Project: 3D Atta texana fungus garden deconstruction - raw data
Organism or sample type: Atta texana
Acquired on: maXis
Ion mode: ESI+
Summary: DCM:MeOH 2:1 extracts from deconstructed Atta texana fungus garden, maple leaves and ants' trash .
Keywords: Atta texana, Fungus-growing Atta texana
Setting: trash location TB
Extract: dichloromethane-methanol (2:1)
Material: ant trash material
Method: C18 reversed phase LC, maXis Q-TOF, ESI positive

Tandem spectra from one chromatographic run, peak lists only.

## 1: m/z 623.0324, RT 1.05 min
MZ	Abund
287.945	5
289.944	7
290.929	4
291.937	5
331.953	10
333.949	5
351.961	10
353.955	6
373.964	6
391.976	4
393.971	23
413.977	16
415.972	15
455.987	20
457.982	7
475.994	24
477.990	40
478.988	5
540.005	100
541.009	13
558.016	33
623.031	94

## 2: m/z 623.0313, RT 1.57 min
MZ	Abund
269.937	5
287.948	4
289.944	7
290.928	4
329.957	5
331.953	12
333.949	4
351.960	8
353.957	5
393.970	22
395.967	4
413.977	16
415.972	16
455.986	20
457.984	8
475.993	23
477.989	36
540.006	100
541.009	12
558.016	34
559.023	4
623.031	92

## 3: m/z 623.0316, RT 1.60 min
MZ	Abund
269.937	4
289.943	7
290.929	4
291.939	4
331.954	13
333.952	4
351.959	7
353.955	5
373.965	5
393.970	22
395.966	5
413.977	15
415.972	12
455.986	19
457.983	6
475.993	23
477.989	37
478.987	4
540.005	100
541.006	11
558.016	32
623.031	91

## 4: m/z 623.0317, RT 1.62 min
MZ	Abund
269.937	5
287.947	6
289.943	7
291.939	5
331.953	12
351.961	9
353.954	6
373.962	4
391.974	4
393.970	23
413.977	14
415.972	13
455.987	21
457.981	6
475.993	26
477.990	41
478.989	4
540.006	100
541.008	10
558.015	35
559.022	4
623.032	91

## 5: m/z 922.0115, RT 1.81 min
MZ	Abund
106.078	8
185.036	6
279.120	7
303.106	5
303.132	5
305.142	8
311.105	7
412.116	5
616.187	6
627.164	5
641.239	5
644.004	12
789.995	5
922.011	100

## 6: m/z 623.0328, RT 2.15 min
MZ	Abund
287.949	6
289.943	7
290.928	4
291.939	6
329.959	4
331.954	14
333.950	5
351.960	10
353.957	5
393.972	21
413.977	16
415.973	14
455.988	23
457.983	7
475.994	25
477.990	42
478.984	6
540.006	100
541.009	14
558.017	36
559.019	5
623.032	95

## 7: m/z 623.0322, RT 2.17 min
MZ	Abund
269.937	4
287.949	5
289.943	6
290.928	5
331.953	14
351.960	9
353.955	5
373.965	4
393.971	25
395.965	4
413.978	14
415.973	14
455.987	20
457.982	6
475.994	23
477.990	37
478.990	5
540.006	100
541.010	11
558.017	37
559.020	4
623.032	89

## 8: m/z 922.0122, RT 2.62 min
MZ	Abund
242.163	5
301.093	8
320.083	6
357.153	5
417.184	5
424.070	5
427.136	6
448.510	5
468.132	5
513.164	5
518.144	5
520.249	6
622.030	5
630.131	5
662.281	5
790.982	6
843.301	7
918.099	5
922.006	100

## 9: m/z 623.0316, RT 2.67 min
MZ	Abund
125.991	4
245.938	5
269.937	5
287.947	6
289.942	7
331.952	14
351.961	9
353.954	5
373.965	4
393.971	23
395.966	5
413.975	17
415.973	15
455.988	20
457.983	8
475.994	24
477.989	38
478.985	6
540.006	100
541.008	14
558.017	34
623.032	98

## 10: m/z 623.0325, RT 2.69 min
MZ	Abund
269.936	4
287.948	5
289.943	8
290.927	5
329.960	5
331.954	11
351.961	8
353.955	5
393.970	24
395.969	5
413.978	16
415.973	15
455.987	23
457.985	7
475.994	24
477.990	40
478.991	4
540.006	100
541.008	11
558.017	33
559.020	5
623.032	98

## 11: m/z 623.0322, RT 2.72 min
MZ	Abund
269.937	4
287.947	5
289.943	6
290.929	4
291.941	4
331.954	13
351.960	8
352.946	4
353.956	5
373.965	5
393.970	25
413.976	14
415.973	14
455.987	20
457.983	7
475.994	23
477.989	35
540.005	100
541.009	12
558.017	31
559.019	5
623.031	93

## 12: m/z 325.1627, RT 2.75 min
MZ	Abund
97.063	10
125.057	12
131.085	12
135.078	15
149.097	9
157.100	9
165.094	16
175.078	14
202.116	8
203.073	7
203.105	7
217.119	10
227.110	10
229.078	9
235.128	7
236.163	6
281.143	11
286.117	8
288.164	11
308.189	9
323.148	34
325.159	100

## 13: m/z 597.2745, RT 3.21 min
MZ	Abund
99.059	8
166.052	11
167.073	9
191.110	10
201.130	8
217.120	7
249.111	7
251.134	9
275.105	8
281.130	7
283.168	8
301.121	8
311.148	10
323.144	7
325.166	8
339.178	7
377.152	7
420.206	9
539.270	12
540.276	16
595.282	11
597.276	100

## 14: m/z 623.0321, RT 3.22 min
MZ	Abund
269.937	5
287.948	4
289.944	6
290.929	4
291.940	4
331.953	13
333.949	5
351.961	8
353.955	4
393.972	24
395.967	4
413.975	15
415.973	15
455.988	21
457.984	7
475.992	22
477.990	38
478.988	4
540.006	100
541.008	14
558.017	30
623.031	88

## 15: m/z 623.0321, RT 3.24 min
MZ	Abund
269.938	5
287.948	5
289.944	7
331.954	16
333.949	4
351.960	9
353.956	6
373.966	5
393.971	23
395.970	5
413.978	18
415.973	14
455.989	20
457.984	6
475.993	22
477.989	39
478.986	6
540.006	100
541.010	10
558.015	30
559.020	4
623.032	88

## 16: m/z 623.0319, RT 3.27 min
MZ	Abund
269.937	5
287.947	4
289.944	7
290.928	6
291.941	5
331.955	13
351.960	8
353.956	5
393.970	23
395.967	5
413.977	14
415.971	14
455.988	20
457.981	6
475.995	24
477.988	41
478.987	6
540.006	100
541.009	12
558.016	37
559.021	4
623.032	96

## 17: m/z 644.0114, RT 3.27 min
MZ	Abund
121.099	6
203.112	7
295.116	6
313.198	8
321.128	8
333.133	7
337.158	8
338.173	7
345.129	8
351.135	8
351.175	6
353.162	6
379.142	6
385.194	8
393.200	6
456.199	7
583.292	7
585.240	7
602.024	7
641.299	100
642.307	31
644.010	11

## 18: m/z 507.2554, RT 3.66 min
MZ	Abund
135.078	12
137.097	13
163.109	13
165.090	11
195.108	23
204.066	12
207.099	11
211.109	23
221.116	12
231.104	11
236.148	11
247.092	11
247.126	15
271.129	11
275.176	12
309.179	14
321.157	12
489.251	17
491.223	19
491.261	14
505.237	33
507.252	100

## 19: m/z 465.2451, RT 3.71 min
MZ	Abund
123.082	22
131.087	16
135.079	40
145.099	19
173.135	16
177.125	19
179.107	18
193.101	15
201.128	17
205.120	15
211.116	16
213.128	38
221.130	21
225.132	23
227.140	20
235.086	16
303.122	15
405.228	18
447.240	17
449.212	21
463.221	46
465.240	100

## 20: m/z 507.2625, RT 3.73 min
MZ	Abund
135.117	90
149.128	53
161.096	51
163.071	53
164.116	42
173.097	88
175.109	47
183.122	52
185.099	62
191.107	60
213.125	55
217.119	45
236.153	54
243.136	48
245.148	60
251.121	55
265.143	54
317.136	49
335.184	51
489.247	62
491.268	86
505.243	100

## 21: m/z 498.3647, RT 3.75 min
MZ	Abund
121.101	3
133.104	3
135.082	3
153.091	3
171.117	3
171.150	86
172.153	9
187.109	2
193.084	2
199.144	100
200.148	13
201.159	21
202.159	2
203.114	2
209.131	2
255.143	2
298.214	8
299.217	3
479.266	3
495.216	3
495.255	3
496.262	3

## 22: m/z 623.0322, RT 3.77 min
MZ	Abund
287.947	4
289.944	6
290.929	5
311.949	5
329.959	5
331.954	13
333.947	5
351.960	7
353.956	5
373.965	5
393.969	22
413.977	14
415.973	13
455.987	20
457.981	7
475.993	26
477.989	43
478.989	6
540.006	100
541.009	11
558.018	33
623.031	95

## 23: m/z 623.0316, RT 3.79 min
MZ	Abund
269.939	4
287.947	4
289.942	6
329.957	4
331.954	10
351.961	10
353.954	5
373.964	5
393.970	22
395.965	4
413.978	16
415.972	13
455.987	19
457.984	7
475.993	20
477.988	38
478.984	5
540.007	100
541.010	12
558.016	31
559.020	5
623.031	92

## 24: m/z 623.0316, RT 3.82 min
MZ	Abund
287.948	4
289.942	8
290.930	4
291.938	4
331.952	14
333.951	4
351.960	8
352.943	4
353.955	5
393.969	24
395.965	4
413.977	14
415.972	15
455.988	19
457.985	6
475.994	25
477.988	38
478.988	5
540.006	100
541.007	11
558.017	33
623.031	85

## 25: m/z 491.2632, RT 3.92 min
MZ	Abund
107.087	16
119.085	15
121.061	14
131.086	15
133.097	15
134.106	15
135.082	14
149.096	17
163.110	17
187.111	17
197.131	22
201.128	18
219.131	14
227.145	13
251.141	16
295.177	13
301.190	15
345.175	16
473.250	23
476.288	18
489.242	27
491.265	100

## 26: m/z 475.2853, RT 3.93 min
MZ	Abund
107.087	6
119.089	7
121.066	9
129.072	6
147.079	8
147.114	6
161.097	7
171.115	8
173.097	7
191.101	7
195.115	7
209.128	7
211.110	6
275.110	100
276.113	15
304.174	10
421.245	8
439.269	24
440.260	6
457.274	56
458.271	10
475.286	79

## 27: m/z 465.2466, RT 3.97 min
MZ	Abund
119.089	14
135.083	14
149.095	25
155.071	15
159.118	17
163.110	20
167.106	17
173.134	20
181.101	15
187.147	15
197.131	15
213.122	16
215.107	13
269.155	13
309.176	17
325.209	13
365.211	22
373.234	15
447.238	23
463.199	20
463.236	39
465.241	100

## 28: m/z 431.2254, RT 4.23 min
MZ	Abund
96.089	3
107.084	3
119.086	3
133.101	3
135.077	4
137.097	4
163.072	3
171.117	5
177.089	3
213.127	3
217.104	10
223.146	3
229.121	3
237.119	3
251.138	3
275.110	96
276.113	10
373.219	8
413.214	4
414.227	3
429.218	4
431.223	100

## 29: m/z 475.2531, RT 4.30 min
MZ	Abund
107.085	4
121.065	5
145.100	4
149.096	8
173.135	6
175.073	4
193.087	5
193.124	5
197.129	5
199.113	6
199.150	7
201.124	4
211.115	5
215.144	6
219.136	6
261.129	16
319.137	100
320.139	13
417.251	5
457.245	6
473.231	12
475.252	84

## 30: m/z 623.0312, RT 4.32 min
MZ	Abund
287.947	5
289.942	7
329.960	5
331.954	14
333.949	5
351.961	10
353.956	4
373.965	4
393.970	20
395.965	5
413.975	15
415.972	15
455.987	22
457.983	7
475.993	25
477.989	38
478.988	4
540.006	100
541.005	9
558.016	31
559.020	4
623.032	82

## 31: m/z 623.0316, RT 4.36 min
MZ	Abund
269.937	4
289.943	7
290.929	4
331.953	9
333.948	4
351.960	8
353.957	5
373.962	4
393.970	20
413.977	14
415.972	16
455.987	19
457.982	5
475.994	20
477.989	35
478.989	4
540.005	100
541.008	10
558.018	30
559.016	3
623.032	91

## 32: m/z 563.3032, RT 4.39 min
MZ	Abund
109.103	2
163.108	2
177.128	3
207.098	4
209.079	2
219.139	2
221.123	2
231.132	3
237.112	2
317.171	2
333.191	2
349.187	7
389.173	3
407.189	41
408.192	9
501.271	2
505.300	9
506.299	4
527.335	3
560.324	3
561.289	15
563.304	100

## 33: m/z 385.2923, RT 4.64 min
MZ	Abund
97.027	6
121.063	8
133.102	8
135.046	7
135.081	7
137.093	7
162.054	8
171.142	6
185.131	7
191.112	7
197.050	7
205.123	7
226.119	9
229.001	6
234.114	7
235.069	6
264.877	7
299.130	8
371.156	7
383.229	7
383.280	9
385.295	100

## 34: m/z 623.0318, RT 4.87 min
MZ	Abund
269.938	5
287.947	4
289.943	8
329.958	4
331.952	13
351.959	9
353.959	5
391.975	4
393.971	27
395.969	5
413.977	13
415.972	17
455.987	23
457.981	6
475.994	24
477.990	37
478.990	6
540.005	100
541.007	10
558.017	38
559.023	6
623.031	83

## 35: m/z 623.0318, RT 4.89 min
MZ	Abund
261.110	4
269.935	5
287.947	4
289.944	7
290.924	3
331.954	13
351.962	10
393.971	27
395.967	5
413.976	16
415.971	14
416.958	4
455.987	21
457.984	7
475.992	20
477.989	39
478.989	4
540.005	100
541.008	11
558.015	37
559.019	4
623.031	86

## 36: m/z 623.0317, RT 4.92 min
MZ	Abund
269.936	5
287.946	5
289.946	6
290.928	4
329.957	4
331.954	11
333.950	4
351.959	8
352.948	4
353.954	5
373.968	5
393.971	19
413.977	14
415.974	15
455.987	19
457.982	6
475.993	21
477.989	38
540.006	97
541.011	10
558.016	33
623.031	100

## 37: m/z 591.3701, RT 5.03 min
MZ	Abund
133.100	4
135.082	3
175.116	3
191.105	3
203.101	4
209.151	3
227.181	3
229.121	4
233.115	4
259.132	5
271.126	4
289.138	3
361.143	5
407.189	23
408.192	5
533.371	3
534.360	3
573.357	47
574.368	15
589.316	5
589.354	3
591.369	100

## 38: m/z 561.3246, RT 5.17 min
MZ	Abund
109.100	6
121.107	7
123.112	7
159.115	6
165.087	5
175.109	14
191.059	6
199.151	6
257.042	6
257.163	8
261.149	6
306.153	6
315.189	7
327.158	10
345.167	7
363.170	47
364.161	16
415.242	8
437.294	7
469.288	5
559.292	7
561.320	100

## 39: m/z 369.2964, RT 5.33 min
MZ	Abund
95.058	7
107.085	6
109.064	6
133.098	9
142.056	5
161.098	7
169.038	5
207.098	5
210.188	5
211.154	5
220.156	7
226.896	6
238.097	7
253.204	9
270.118	5
294.221	5
349.212	7
352.145	6
359.151	6
367.285	9
367.404	5
369.295	100

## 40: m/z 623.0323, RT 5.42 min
MZ	Abund
269.936	4
287.947	4
289.943	6
290.929	5
291.940	6
331.954	13
349.963	5
351.959	9
352.946	4
391.976	4
393.972	23
413.977	13
415.973	13
455.988	19
457.984	6
475.993	22
477.990	38
478.983	5
540.006	100
541.007	10
558.017	30
623.031	93

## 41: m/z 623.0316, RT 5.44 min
MZ	Abund
269.938	5
287.948	5
289.944	9
290.927	5
291.939	5
331.953	13
351.959	10
373.965	5
393.971	26
395.968	4
413.976	16
415.973	15
455.988	21
457.983	9
475.994	25
477.990	41
478.988	6
540.006	100
541.008	12
558.017	38
559.016	5
623.031	96

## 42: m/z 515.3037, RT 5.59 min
MZ	Abund
119.085	35
121.102	57
127.110	37
145.102	54
147.118	43
149.098	56
149.134	47
159.118	44
161.097	33
163.144	50
185.128	40
187.109	44
189.163	49
195.137	34
198.973	38
213.125	46
215.104	40
217.161	37
300.201	34
497.327	47
499.301	49
513.316	100

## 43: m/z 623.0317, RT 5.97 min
MZ	Abund
269.939	5
289.943	5
290.929	4
291.940	5
331.954	10
349.962	4
351.960	10
353.956	6
373.968	4
391.974	4
393.970	23
411.984	4
413.977	12
415.970	12
455.986	19
457.984	5
475.994	19
477.989	37
540.005	100
541.008	11
558.017	31
623.031	97

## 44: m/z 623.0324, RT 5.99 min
MZ	Abund
287.948	6
289.942	5
290.927	5
331.955	13
333.949	4
351.959	9
353.955	4
373.965	5
393.971	24
395.966	5
413.976	15
415.973	13
455.987	23
457.984	7
475.994	24
477.989	42
478.989	5
540.006	100
541.012	12
558.017	33
559.019	5
623.032	96

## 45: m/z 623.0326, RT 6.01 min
MZ	Abund
125.992	4
269.939	5
289.941	6
290.928	5
329.958	4
331.955	12
351.961	9
353.957	7
373.966	4
393.970	23
395.965	6
413.978	15
415.971	15
455.988	21
457.982	6
475.994	22
477.989	41
478.984	4
540.006	100
541.010	12
558.017	32
623.032	93

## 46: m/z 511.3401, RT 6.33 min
MZ	Abund
95.083	5
133.085	7
150.099	4
173.131	5
175.111	4
177.105	4
215.112	4
246.155	6
259.166	27
260.175	100
261.182	98
262.183	21
263.191	4
272.146	4
275.160	5
278.188	4
291.195	4
469.287	4
469.327	4
508.345	5
509.326	13
511.342	87

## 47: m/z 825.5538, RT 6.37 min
MZ	Abund
95.085	1
109.099	1
133.088	1
139.078	1
149.098	2
151.078	1
184.073	4
189.087	1
226.142	1
245.159	2
263.140	1
263.161	1
281.178	1
291.275	1
321.256	1
349.224	1
378.255	1
444.361	1
566.554	1
567.548	1
709.440	1
825.555	100

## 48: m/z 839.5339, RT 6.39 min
MZ	Abund
103.042	2
104.041	1
116.081	1
153.128	2
175.090	1
182.088	1
184.074	1
196.113	1
233.113	1
250.160	1
312.224	1
314.309	2
355.237	2
375.173	1
495.345	1
580.574	3
581.569	4
781.442	1
781.546	1
837.462	2
837.543	1
839.535	100

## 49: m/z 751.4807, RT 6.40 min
MZ	Abund
191.096	1
311.215	1
583.285	1
693.473	3
694.484	1
751.480	100

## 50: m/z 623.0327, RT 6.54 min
MZ	Abund
289.943	9
290.931	4
291.940	5
329.960	4
331.954	13
351.960	9
352.946	5
373.967	6
393.970	27
395.972	4
413.976	20
415.972	14
455.986	22
457.983	8
475.993	24
477.989	45
478.985	5
540.005	100
541.008	12
558.016	38
559.018	4
623.032	93

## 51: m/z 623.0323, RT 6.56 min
MZ	Abund
269.939	5
274.929	5
287.946	4
289.943	7
329.958	4
331.954	11
333.952	5
351.959	6
353.954	5
373.964	4
393.970	20
413.976	15
415.971	13
455.988	21
457.981	7
475.994	23
477.989	34
478.991	5
540.007	100
541.009	9
558.016	30
623.033	77

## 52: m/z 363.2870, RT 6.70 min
MZ	Abund
97.065	5
105.069	4
113.084	5
136.985	4
141.073	6
143.088	5
145.104	5
149.093	4
149.141	6
171.111	4
174.091	7
209.043	4
261.130	4
261.185	4
287.282	6
318.277	4
328.277	5
345.057	5
361.292	4
363.284	100

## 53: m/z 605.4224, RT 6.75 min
MZ	Abund
140.068	4
145.063	2
149.131	2
161.089	3
165.094	3
191.175	3
194.075	2
198.148	2
203.107	3
205.085	3
205.121	3
232.149	2
233.228	3
307.243	3
337.238	3
385.048	2
493.337	2
508.505	3
568.456	3
591.217	2
603.437	3
605.423	100

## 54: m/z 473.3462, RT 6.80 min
MZ	Abund
107.086	13
109.099	10
119.087	10
133.100	12
135.117	18
147.119	9
151.112	14
159.118	11
161.129	12
175.112	11
179.105	10
187.146	15
189.163	15
191.178	9
201.130	15
203.180	11
223.176	10
225.159	9
227.142	10
283.249	10
387.305	10
473.345	100

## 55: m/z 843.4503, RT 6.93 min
MZ	Abund
184.073	100
185.076	3
389.231	2
580.565	4
597.345	2
799.458	4
800.458	3
825.447	3
826.439	2
843.451	56

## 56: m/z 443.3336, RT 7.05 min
MZ	Abund
95.086	21
109.101	13
121.102	15
133.100	10
135.117	14
137.133	21
145.100	8
149.134	20
155.089	8
157.102	10
159.081	9
159.118	9
161.133	12
173.098	11
173.136	10
187.149	17
191.143	15
201.165	19
213.162	11
215.182	16
227.143	11
443.334	100

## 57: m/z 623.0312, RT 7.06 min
MZ	Abund
269.935	5
287.947	5
289.943	6
290.926	5
311.949	5
329.958	5
331.954	11
351.961	9
393.970	25
395.968	4
413.977	13
415.972	13
455.988	17
457.983	6
475.993	21
477.989	34
478.988	5
540.005	100
541.008	10
558.018	30
559.023	4
623.031	72

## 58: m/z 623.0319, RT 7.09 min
MZ	Abund
274.934	4
287.950	3
289.944	8
290.928	4
331.953	11
351.959	9
353.954	6
393.972	21
413.978	13
415.974	13
455.988	20
457.984	7
475.992	17
477.990	36
478.986	4
540.005	100
541.011	9
558.017	30
559.019	3
564.231	5
623.031	92

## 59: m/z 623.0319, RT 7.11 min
MZ	Abund
269.938	5
289.942	9
290.927	6
291.939	6
331.953	13
333.950	6
351.962	11
353.951	6
373.964	5
393.969	30
395.965	5
413.977	19
415.973	16
455.986	25
457.985	8
475.993	26
477.988	42
478.989	6
540.006	100
541.010	13
558.016	38
623.031	95

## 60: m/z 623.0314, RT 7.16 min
MZ	Abund
125.991	4
269.937	4
287.947	4
289.943	8
329.958	5
331.953	13
351.960	9
393.970	20
413.976	15
415.973	15
455.988	21
457.983	8
475.996	19
477.989	41
540.006	100
541.007	10
547.233	5
558.015	29
559.021	4
565.244	12
593.244	8
623.033	85
